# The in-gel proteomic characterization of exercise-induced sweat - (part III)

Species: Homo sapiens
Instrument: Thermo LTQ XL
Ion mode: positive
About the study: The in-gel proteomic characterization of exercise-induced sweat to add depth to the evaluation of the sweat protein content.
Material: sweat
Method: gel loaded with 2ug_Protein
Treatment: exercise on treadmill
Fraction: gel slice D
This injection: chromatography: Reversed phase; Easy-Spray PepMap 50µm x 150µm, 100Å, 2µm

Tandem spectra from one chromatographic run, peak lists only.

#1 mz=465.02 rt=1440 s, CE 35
256.08, 0.022
445.11, 1.000
446.94, 0.284
448.09, 0.063

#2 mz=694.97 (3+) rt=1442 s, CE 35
235.11, 0.023
322.19, 0.068
448.95, 0.126
605.12, 0.106
611.23, 0.365
617.27, 0.130
644.30, 0.035
667.88, 0.038
674.86, 0.022
677.22, 0.091
683.31, 0.267
685.87, 0.022
707.56, 0.051
764.40, 0.197
765.05, 0.124
837.98, 0.126
838.66, 0.085
881.69, 0.235
907.18, 0.061
916.04, 0.033
925.24, 1.000
926.15, 0.062

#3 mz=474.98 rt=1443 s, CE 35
232.09, 0.030
256.22, 0.030
257.29, 0.022
264.02, 0.044
265.27, 0.034
266.03, 0.326
295.84, 0.203
296.92, 0.061
297.90, 0.122
338.91, 0.035
365.89, 0.026
368.14, 0.023
398.87, 0.027
429.76, 0.120
430.82, 0.055
438.86, 0.072
440.03, 0.033
453.10, 0.025
456.37, 0.112
457.13, 0.354
457.93, 1.000
465.59, 0.027

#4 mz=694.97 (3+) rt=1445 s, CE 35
235.07, 0.026
304.12, 0.026
322.15, 0.077
448.79, 0.080
449.39, 0.034
605.20, 0.126
611.21, 0.484
617.26, 0.110
644.39, 0.028
668.03, 0.031
674.95, 0.034
676.70, 0.050
677.45, 0.100
683.34, 0.303
707.56, 0.098
764.66, 0.413
838.23, 0.236
881.74, 0.234
907.22, 0.070
916.37, 0.040
925.24, 1.000
926.09, 0.062

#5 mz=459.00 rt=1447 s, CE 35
250.03, 0.047
331.01, 0.078
338.93, 0.372
348.96, 0.034
350.05, 0.026
352.00, 0.070
365.10, 0.044
382.97, 1.000
424.17, 0.029
440.49, 0.112
441.41, 0.132
442.09, 0.247
449.49, 0.020

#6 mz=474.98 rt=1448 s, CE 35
232.01, 0.054
255.23, 0.030
256.25, 0.031
257.22, 0.025
263.92, 0.061
266.07, 0.445
295.90, 0.207
296.97, 0.034
298.03, 0.103
338.96, 0.028
355.97, 0.026
365.94, 0.046
429.30, 0.028
429.90, 0.071
430.90, 0.042
439.04, 0.060
440.06, 0.045
444.20, 0.033
456.47, 0.163
457.27, 0.394
458.00, 1.000
465.83, 0.026

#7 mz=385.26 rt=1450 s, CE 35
158.06, 0.082
175.18, 0.857
192.00, 0.053
266.12, 0.082
271.13, 0.040
291.02, 0.045
291.95, 0.071
298.12, 0.069
323.34, 0.125
332.21, 0.141
333.14, 0.089
339.06, 0.046
340.36, 0.086
341.08, 0.258
349.24, 1.000
350.19, 0.067
351.16, 0.082
357.32, 0.076
366.47, 0.074
367.14, 0.782
368.16, 0.313
385.00, 0.100

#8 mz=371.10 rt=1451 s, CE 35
129.10, 0.028
146.89, 0.028
258.50, 0.021
282.16, 0.041
283.06, 0.024
352.28, 0.047
353.13, 0.209
355.06, 1.000

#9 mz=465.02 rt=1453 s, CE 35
256.11, 0.022
444.99, 1.000
446.95, 0.327
448.03, 0.108
456.06, 0.024

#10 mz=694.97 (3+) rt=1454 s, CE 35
322.16, 0.166
448.84, 0.153
460.36, 0.098
605.24, 0.264
611.23, 0.819
617.23, 0.233
644.26, 0.070
658.79, 0.078
667.70, 0.090
671.47, 0.080
675.06, 0.062
676.35, 0.146
677.36, 0.232
683.29, 0.555
707.69, 0.102
764.61, 0.541
838.31, 0.313
881.48, 0.250
882.11, 0.134
907.21, 0.123
925.02, 1.000
925.77, 0.764

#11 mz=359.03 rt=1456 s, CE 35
157.10, 0.032
158.17, 0.073
175.06, 0.231
187.12, 0.132
254.01, 0.071
267.99, 0.053
269.08, 0.134
270.02, 0.149
271.00, 0.068
287.01, 0.047
288.11, 0.091
297.21, 0.027
313.17, 0.039
314.23, 0.025
315.14, 0.038
323.20, 0.045
324.24, 0.213
326.98, 0.049
331.02, 0.070
339.75, 0.059
341.02, 1.000
342.16, 0.133

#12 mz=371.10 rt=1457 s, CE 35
129.02, 0.032
147.01, 0.040
259.05, 0.023
282.00, 0.044
283.15, 0.040
343.25, 0.027
352.49, 0.088
353.16, 0.174
355.13, 1.000

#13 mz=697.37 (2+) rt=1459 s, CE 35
489.22, 0.086
490.07, 0.077
497.36, 0.267
525.51, 0.115
552.15, 0.121
570.38, 0.076
589.98, 0.198
652.80, 0.086
662.25, 0.076
665.41, 0.131
675.33, 0.112
679.24, 0.193
680.22, 0.508
688.39, 0.078
689.05, 1.000
713.49, 0.157
826.74, 0.096
880.62, 0.102
978.70, 0.167
979.63, 0.092
1107.84, 0.084
1178.72, 0.076

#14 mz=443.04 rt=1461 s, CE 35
156.07, 0.052
178.04, 0.028
200.03, 0.344
232.05, 0.095
234.02, 0.037
265.04, 0.289
266.03, 1.000
267.12, 0.029
308.07, 0.028
323.02, 0.167
334.03, 0.053
336.14, 0.114
352.14, 0.020
367.10, 0.032
384.15, 0.027
424.09, 0.055
425.23, 0.239
426.03, 0.539
426.98, 0.029
433.50, 0.039
434.47, 0.025

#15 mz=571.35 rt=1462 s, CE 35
175.18, 0.068
212.08, 0.166
255.11, 0.778
272.22, 0.243
281.93, 0.039
351.26, 0.044
354.22, 0.101
368.29, 0.169
385.24, 0.085
420.38, 0.046
454.18, 0.063
457.21, 0.039
472.30, 0.052
525.24, 0.054
535.24, 0.096
537.46, 0.056
541.30, 0.191
552.51, 0.102
553.45, 1.000
554.42, 0.318
561.44, 0.075
562.57, 0.076

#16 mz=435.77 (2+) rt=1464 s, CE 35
322.91, 0.026
399.16, 0.024
416.88, 0.059
417.94, 0.065
425.75, 0.028
426.76, 0.168
427.40, 0.046
472.40, 0.045
571.42, 0.020
672.45, 0.196
673.44, 0.047
725.77, 0.025
743.49, 1.000
744.52, 0.331

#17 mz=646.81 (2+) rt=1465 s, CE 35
508.31, 0.361
532.91, 0.243
537.99, 0.530
546.71, 0.351
573.30, 0.442
587.06, 0.188
604.01, 0.288
604.83, 0.178
609.73, 0.197
610.90, 0.660
616.47, 0.167
619.19, 0.592
628.08, 0.687
629.20, 0.842
636.94, 0.511
637.92, 0.301
720.43, 1.000
721.55, 0.195
732.47, 0.174
835.41, 0.492
964.46, 0.460
965.45, 0.177

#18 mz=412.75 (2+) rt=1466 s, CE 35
272.16, 0.055
306.24, 0.067
325.12, 0.076
326.48, 0.026
327.82, 1.000
352.98, 0.062
359.21, 0.110
363.24, 0.127
363.90, 0.023
366.09, 0.026
367.04, 0.028
384.70, 0.021
389.55, 0.043
391.44, 0.230
394.02, 0.120
395.10, 0.199
396.27, 0.033
397.13, 0.071
403.28, 0.044
404.01, 0.031
430.40, 0.028
472.33, 0.153

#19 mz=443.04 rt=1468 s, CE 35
155.90, 0.055
178.11, 0.038
199.99, 0.359
232.09, 0.093
233.95, 0.032
264.97, 0.267
266.01, 1.000
267.13, 0.034
323.11, 0.177
334.03, 0.055
336.10, 0.123
367.06, 0.030
384.03, 0.032
408.01, 0.022
424.09, 0.058
425.19, 0.206
426.08, 0.619
433.57, 0.043
434.41, 0.033

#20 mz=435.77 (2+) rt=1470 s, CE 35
416.98, 0.037
418.01, 0.030
426.78, 0.184
427.40, 0.062
472.30, 0.060
571.31, 0.030
672.41, 0.180
673.43, 0.043
725.51, 0.039
743.51, 1.000
744.59, 0.278
771.39, 0.022

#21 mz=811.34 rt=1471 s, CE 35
350.12, 0.024
524.34, 0.658
696.39, 1.000
774.62, 0.021
792.54, 0.050
793.41, 0.075
794.41, 0.124
797.24, 0.025

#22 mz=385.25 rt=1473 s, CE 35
158.14, 0.061
175.07, 0.743
254.28, 0.063
264.41, 0.040
266.00, 0.094
270.24, 0.047
272.14, 0.049
286.32, 0.043
298.27, 0.066
323.20, 0.118
325.26, 0.060
332.26, 0.119
333.16, 0.068
340.97, 0.228
349.28, 1.000
350.34, 0.104
351.28, 0.044
357.27, 0.051
365.17, 0.076
367.01, 0.878
368.20, 0.226
385.02, 0.101

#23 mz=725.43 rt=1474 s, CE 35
254.35, 0.137
255.21, 0.305
272.21, 0.212
319.94, 0.152
385.39, 0.125
426.29, 0.123
435.82, 0.114
454.27, 0.333
604.01, 0.107
610.98, 1.000
664.53, 0.669
681.54, 0.175
688.81, 0.225
690.47, 0.129
696.07, 0.119
703.23, 0.226
705.26, 0.201
707.07, 0.545
707.74, 0.987
708.56, 0.580
712.84, 0.124
715.66, 0.136

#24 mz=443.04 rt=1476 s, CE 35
156.05, 0.060
178.09, 0.031
200.00, 0.342
231.98, 0.109
234.06, 0.040
264.92, 0.298
266.01, 1.000
267.07, 0.026
307.97, 0.024
310.10, 0.025
323.10, 0.172
333.98, 0.047
336.07, 0.139
367.05, 0.032
384.22, 0.030
408.13, 0.027
412.72, 0.027
424.32, 0.071
425.22, 0.194
426.13, 0.647
427.22, 0.025
433.99, 0.057

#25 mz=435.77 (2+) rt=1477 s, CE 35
323.02, 0.022
417.19, 0.056
418.20, 0.032
426.96, 0.190
472.39, 0.053
571.61, 0.025
672.57, 0.187
673.63, 0.055
725.49, 0.040
743.47, 1.000
744.59, 0.302

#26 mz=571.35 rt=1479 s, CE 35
175.21, 0.076
212.07, 0.155
253.97, 0.069
255.15, 0.840
272.17, 0.318
351.29, 0.058
354.15, 0.131
368.34, 0.179
385.36, 0.111
420.31, 0.056
437.60, 0.064
454.28, 0.079
456.77, 0.060
535.22, 0.135
536.39, 0.052
541.47, 0.225
549.33, 0.073
552.81, 0.237
553.48, 1.000
554.40, 0.372
561.44, 0.095
562.48, 0.122

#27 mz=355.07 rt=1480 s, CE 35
266.99, 1.000
284.96, 0.136
337.07, 0.039
339.07, 0.052

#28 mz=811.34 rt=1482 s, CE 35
344.30, 0.021
489.41, 0.021
524.37, 0.592
622.48, 0.025
637.19, 0.024
696.43, 1.000
774.16, 0.021
792.50, 0.058
793.42, 0.072
794.49, 0.156
798.92, 0.021

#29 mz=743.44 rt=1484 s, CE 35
254.15, 0.044
255.17, 0.219
272.21, 0.134
320.11, 0.165
337.05, 0.115
341.09, 0.040
355.10, 0.044
368.21, 0.041
385.33, 0.052
436.27, 0.145
454.20, 0.117
472.42, 0.098
571.42, 0.060
654.42, 0.033
664.45, 0.069
681.47, 0.052
699.45, 0.531
707.50, 0.055
708.48, 0.029
713.53, 0.097
725.43, 1.000
726.44, 0.120

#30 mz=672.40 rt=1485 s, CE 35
212.14, 0.036
255.15, 0.380
270.03, 0.059
272.12, 0.120
288.14, 0.037
355.05, 0.025
383.13, 0.041
385.39, 0.048
454.33, 0.038
455.33, 0.026
472.42, 0.034
593.47, 0.050
610.40, 0.040
611.54, 0.042
619.42, 0.033
628.44, 1.000
636.54, 0.031
637.55, 0.062
642.44, 0.076
653.74, 0.072
654.44, 0.296
655.38, 0.158

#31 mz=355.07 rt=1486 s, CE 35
266.98, 1.000
284.33, 0.021
284.98, 0.125
336.89, 0.052
339.15, 0.045

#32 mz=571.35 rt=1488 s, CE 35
175.05, 0.045
212.21, 0.093
254.08, 0.045
255.16, 0.544
272.14, 0.187
351.42, 0.041
354.30, 0.068
368.25, 0.116
385.38, 0.066
420.21, 0.037
454.43, 0.063
456.96, 0.041
472.37, 0.038
525.07, 0.046
535.00, 0.093
536.24, 0.032
537.32, 0.038
541.41, 0.166
551.04, 0.032
553.32, 1.000
554.39, 0.251
562.15, 0.090

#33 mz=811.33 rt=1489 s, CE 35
361.26, 0.021
489.23, 0.034
524.40, 0.834
696.40, 1.000
750.33, 0.020
776.22, 0.033
788.72, 0.044
792.03, 0.020
792.80, 0.093
793.59, 0.091
794.46, 0.133

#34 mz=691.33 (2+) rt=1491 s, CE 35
204.10, 0.156
315.19, 0.170
333.22, 0.269
443.28, 0.138
446.30, 0.359
575.32, 0.470
581.57, 0.167
590.34, 0.396
599.31, 0.529
605.30, 0.141
673.64, 0.370
738.44, 0.407
807.43, 0.138
852.52, 0.433
936.30, 0.177
939.44, 1.000
1032.34, 0.163
1049.48, 0.350
1068.53, 0.955
1161.49, 0.193
1178.50, 0.654
1197.56, 0.844

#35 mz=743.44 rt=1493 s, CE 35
254.12, 0.053
255.15, 0.256
272.12, 0.169
320.13, 0.185
337.14, 0.167
341.26, 0.060
355.13, 0.056
368.17, 0.047
385.36, 0.058
409.17, 0.049
436.12, 0.196
454.23, 0.124
472.33, 0.090
571.49, 0.048
664.41, 0.064
681.57, 0.088
699.45, 0.536
707.45, 0.070
713.48, 0.117
724.87, 0.157
725.49, 1.000
726.46, 0.149

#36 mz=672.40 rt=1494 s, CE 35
212.18, 0.046
255.13, 0.333
270.07, 0.064
272.22, 0.124
288.05, 0.032
355.01, 0.034
368.35, 0.041
383.07, 0.042
385.19, 0.032
454.29, 0.033
472.39, 0.055
571.51, 0.032
593.35, 0.066
610.46, 0.053
614.42, 0.034
619.32, 0.042
628.44, 1.000
636.12, 0.044
637.40, 0.075
642.52, 0.067
654.43, 0.325
655.54, 0.163

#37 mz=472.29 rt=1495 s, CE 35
140.08, 0.076
158.11, 0.096
175.07, 0.221
212.10, 0.151
254.24, 0.135
255.13, 1.000
272.13, 0.489
280.37, 0.052
342.27, 0.032
385.23, 0.030
393.22, 0.028
426.41, 0.020
427.91, 0.022
430.44, 0.033
436.13, 0.066
437.37, 0.033
442.28, 0.206
454.19, 0.312
455.32, 0.101
462.83, 0.037
463.72, 0.038

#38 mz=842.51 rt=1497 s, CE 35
255.25, 0.141
272.08, 0.188
320.09, 0.094
353.19, 0.104
368.19, 0.076
410.12, 0.070
436.23, 0.395
454.29, 0.239
472.22, 0.144
482.28, 0.098
535.30, 0.277
553.42, 0.244
571.50, 0.115
691.30, 0.109
709.18, 0.143
780.47, 0.123
798.58, 0.791
806.65, 0.079
812.73, 0.177
824.11, 0.404
824.72, 1.000
825.61, 0.239

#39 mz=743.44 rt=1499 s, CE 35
254.32, 0.042
255.20, 0.247
272.13, 0.106
320.11, 0.155
326.20, 0.030
337.06, 0.161
341.24, 0.034
359.05, 0.030
368.25, 0.042
385.31, 0.056
436.27, 0.155
454.22, 0.120
472.39, 0.096
571.44, 0.067
664.44, 0.071
681.65, 0.055
699.46, 0.479
707.50, 0.058
708.45, 0.036
713.60, 0.096
725.45, 1.000
726.45, 0.130

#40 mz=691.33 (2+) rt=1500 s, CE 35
204.07, 0.120
315.16, 0.143
333.27, 0.270
443.21, 0.174
446.32, 0.394
575.38, 0.484
590.30, 0.438
599.33, 0.474
605.27, 0.196
673.73, 0.305
738.51, 0.353
790.47, 0.168
852.47, 0.442
936.33, 0.176
939.45, 1.000
1032.50, 0.128
1049.40, 0.361
1068.50, 0.946
1161.36, 0.167
1178.47, 0.690
1179.64, 0.156
1197.58, 0.769

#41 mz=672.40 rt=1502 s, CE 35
212.10, 0.064
255.09, 0.387
270.06, 0.065
272.22, 0.112
288.13, 0.039
355.19, 0.038
368.31, 0.047
383.09, 0.038
385.41, 0.074
454.26, 0.038
472.39, 0.047
571.33, 0.032
593.55, 0.064
610.42, 0.045
614.91, 0.040
628.51, 1.000
637.48, 0.086
642.43, 0.074
653.67, 0.094
654.53, 0.351
655.55, 0.156
662.56, 0.081

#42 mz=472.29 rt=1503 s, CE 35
140.02, 0.058
157.07, 0.023
158.10, 0.083
175.13, 0.180
195.16, 0.023
212.11, 0.127
230.20, 0.025
255.04, 1.000
272.24, 0.394
280.22, 0.056
324.22, 0.030
385.29, 0.033
393.33, 0.036
436.18, 0.043
437.31, 0.032
442.32, 0.172
454.24, 0.270
455.25, 0.114

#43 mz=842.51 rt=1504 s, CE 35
254.13, 0.060
255.19, 0.104
272.29, 0.106
282.12, 0.065
353.25, 0.088
385.33, 0.088
422.17, 0.072
435.82, 0.130
436.44, 0.230
454.40, 0.125
472.27, 0.066
508.24, 0.075
535.24, 0.300
553.31, 0.192
571.45, 0.073
709.27, 0.086
798.54, 0.491
807.57, 0.061
812.72, 0.104
823.33, 0.074
824.53, 1.000
825.58, 0.176

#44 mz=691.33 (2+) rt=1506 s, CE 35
315.14, 0.185
333.36, 0.218
443.27, 0.138
446.23, 0.383
575.26, 0.473
590.27, 0.429
599.39, 0.419
605.31, 0.139
673.61, 0.466
738.40, 0.448
807.32, 0.163
852.61, 0.389
936.36, 0.172
939.38, 1.000
1032.43, 0.149
1049.69, 0.208
1068.45, 0.889
1160.52, 0.145
1161.49, 0.149
1178.45, 0.684
1179.56, 0.173
1197.56, 0.818

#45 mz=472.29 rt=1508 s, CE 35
140.13, 0.089
158.15, 0.081
175.05, 0.205
194.02, 0.022
195.20, 0.039
212.14, 0.137
230.10, 0.022
254.38, 0.124
255.14, 1.000
272.15, 0.405
280.26, 0.068
324.21, 0.022
385.24, 0.028
393.45, 0.040
425.43, 0.030
426.53, 0.023
436.39, 0.072
437.39, 0.028
442.41, 0.216
453.48, 0.041
454.32, 0.280
455.29, 0.146

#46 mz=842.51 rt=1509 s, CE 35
255.15, 0.108
272.10, 0.137
282.23, 0.072
353.30, 0.066
436.17, 0.336
454.30, 0.161
472.38, 0.106
508.29, 0.069
535.25, 0.268
553.33, 0.151
571.32, 0.099
672.57, 0.057
691.47, 0.054
709.27, 0.099
780.53, 0.086
798.53, 0.569
806.49, 0.064
807.62, 0.062
812.69, 0.145
823.44, 0.060
824.54, 1.000
825.45, 0.213

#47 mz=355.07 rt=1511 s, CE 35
267.00, 1.000
284.89, 0.138
337.06, 0.048
339.10, 0.038

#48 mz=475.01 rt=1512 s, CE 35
175.07, 0.112
232.07, 0.246
255.07, 0.029
263.96, 0.026
264.95, 0.031
266.00, 1.000
296.00, 0.077
297.96, 0.045
301.16, 0.090
359.33, 0.041
366.06, 0.046
415.05, 0.030
423.20, 0.027
430.25, 0.029
439.24, 0.067
440.25, 0.105
452.50, 0.027
456.45, 0.098
457.22, 0.305
458.10, 0.449
459.15, 0.025
465.88, 0.024

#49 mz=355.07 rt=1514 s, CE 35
266.95, 1.000
284.39, 0.020
285.09, 0.119
337.00, 0.054
339.02, 0.043

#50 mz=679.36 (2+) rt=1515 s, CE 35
364.75, 0.139
457.85, 0.055
612.34, 0.036
661.30, 0.050
662.13, 0.136
670.03, 0.029
670.81, 1.000
671.55, 0.140
728.55, 0.076

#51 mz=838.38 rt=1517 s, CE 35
252.22, 0.092
301.26, 0.177
458.20, 0.100
475.29, 1.000
636.25, 0.271
646.37, 0.242
654.47, 0.156
663.38, 0.091
664.34, 0.387
681.29, 0.155
682.33, 0.170
722.50, 0.116
774.79, 0.086
778.51, 0.392
803.38, 0.166
804.29, 0.143
806.25, 0.366
807.43, 0.107
808.51, 0.160
819.58, 0.307
820.63, 0.808
821.51, 0.491

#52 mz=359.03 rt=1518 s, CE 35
175.10, 0.170
187.07, 0.153
228.11, 0.025
254.25, 0.049
268.10, 0.059
269.06, 0.091
270.16, 0.152
271.07, 0.071
287.83, 0.036
297.17, 0.029
312.96, 0.038
314.19, 0.029
314.86, 0.031
323.00, 0.046
324.22, 0.104
327.02, 0.061
331.20, 0.033
341.02, 1.000
342.09, 0.076
349.47, 0.036
350.77, 0.025
358.77, 0.035

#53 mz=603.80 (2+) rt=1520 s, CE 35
423.17, 0.034
475.26, 0.119
488.90, 0.070
490.14, 0.069
524.32, 0.110
526.06, 0.032
559.06, 0.031
568.11, 0.049
569.19, 0.057
582.64, 0.042
584.78, 0.110
586.03, 0.389
586.68, 0.246
587.56, 0.071
594.06, 0.157
594.87, 1.000
595.48, 0.101
637.38, 0.046
666.39, 0.069
751.54, 0.054
866.62, 0.091
979.44, 0.069

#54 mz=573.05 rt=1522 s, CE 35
177.97, 0.053
209.98, 1.000
255.14, 0.084
256.21, 0.055
364.70, 0.034
382.98, 0.055
403.05, 0.028
404.16, 0.054
421.24, 0.023
442.17, 0.024
458.85, 0.281
537.33, 0.056
538.27, 0.042
542.40, 0.045
543.29, 0.025
550.57, 0.081
551.34, 0.034
554.13, 0.073
554.74, 0.295
555.81, 0.825
563.57, 0.116
564.55, 0.070

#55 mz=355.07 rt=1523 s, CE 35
266.98, 1.000
284.92, 0.132
336.40, 0.021
337.10, 0.043
339.14, 0.038

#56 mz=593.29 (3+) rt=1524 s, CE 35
398.30, 0.157
419.83, 0.430
447.71, 0.123
475.30, 0.382
504.78, 0.241
505.44, 0.250
514.57, 0.132
574.83, 0.228
575.80, 0.128
581.83, 0.193
583.94, 0.187
604.35, 0.307
751.40, 0.500
752.45, 0.146
770.41, 0.356
802.74, 0.140
827.49, 0.739
828.53, 0.234
838.46, 1.000
839.51, 0.343
940.54, 0.384
941.64, 0.135

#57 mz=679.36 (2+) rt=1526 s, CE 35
364.97, 0.146
457.86, 0.054
612.37, 0.039
659.18, 0.021
660.60, 0.042
661.39, 0.051
662.23, 0.117
669.46, 0.023
670.82, 1.000
671.70, 0.113
728.47, 0.085

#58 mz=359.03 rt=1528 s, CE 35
158.16, 0.031
175.09, 0.147
187.16, 0.099
254.04, 0.069
267.93, 0.072
269.03, 0.115
270.01, 0.173
271.06, 0.063
287.02, 0.037
288.05, 0.053
297.15, 0.033
312.88, 0.027
315.03, 0.044
323.06, 0.057
324.26, 0.113
327.09, 0.042
330.97, 0.048
340.50, 0.183
341.11, 1.000
342.07, 0.095
349.70, 0.049
358.70, 0.059

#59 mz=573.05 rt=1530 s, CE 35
178.09, 0.056
209.98, 1.000
255.11, 0.049
256.14, 0.035
272.29, 0.026
382.97, 0.020
386.27, 0.030
403.12, 0.021
404.13, 0.051
420.99, 0.071
458.46, 0.042
459.09, 0.098
528.93, 0.022
537.94, 0.042
542.30, 0.030
551.15, 0.027
554.31, 0.128
555.26, 0.346
556.02, 0.501
563.54, 0.062
564.33, 0.033

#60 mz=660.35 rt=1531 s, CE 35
260.22, 0.059
270.08, 0.031
338.30, 0.031
339.12, 0.063
356.75, 0.025
383.02, 0.032
424.28, 0.024
425.19, 0.030
434.05, 0.047
442.16, 0.045
452.11, 0.507
460.24, 0.093
470.16, 0.635
488.17, 1.000
585.27, 0.031
641.68, 0.048
642.42, 0.184

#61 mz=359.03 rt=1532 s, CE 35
158.09, 0.020
175.02, 0.143
187.06, 0.156
254.08, 0.053
268.10, 0.063
269.09, 0.128
270.05, 0.176
271.08, 0.047
313.18, 0.032
314.06, 0.026
315.06, 0.033
317.52, 0.034
323.69, 0.042
324.33, 0.074
327.00, 0.044
330.98, 0.029
341.03, 1.000
342.25, 0.090
343.11, 0.032
344.30, 0.029
350.09, 0.042

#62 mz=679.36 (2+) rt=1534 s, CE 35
364.96, 0.138
457.99, 0.060
469.11, 0.020
612.44, 0.032
613.45, 0.025
615.64, 0.026
630.43, 0.036
659.00, 0.030
660.68, 0.061
661.83, 0.155
662.67, 0.030
670.22, 0.080
671.04, 1.000
728.37, 0.061
729.40, 0.022

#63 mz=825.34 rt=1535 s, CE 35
413.14, 0.092
431.27, 0.052
486.36, 0.055
526.31, 0.054
544.24, 0.331
562.19, 0.188
563.06, 0.066
579.99, 0.053
599.52, 0.048
617.41, 0.091
654.32, 0.100
657.09, 0.245
665.21, 0.079
675.24, 1.000
693.23, 0.681
710.51, 0.057
716.70, 0.046
770.89, 0.055
789.39, 0.059
806.38, 0.212
807.38, 0.372
808.44, 0.143
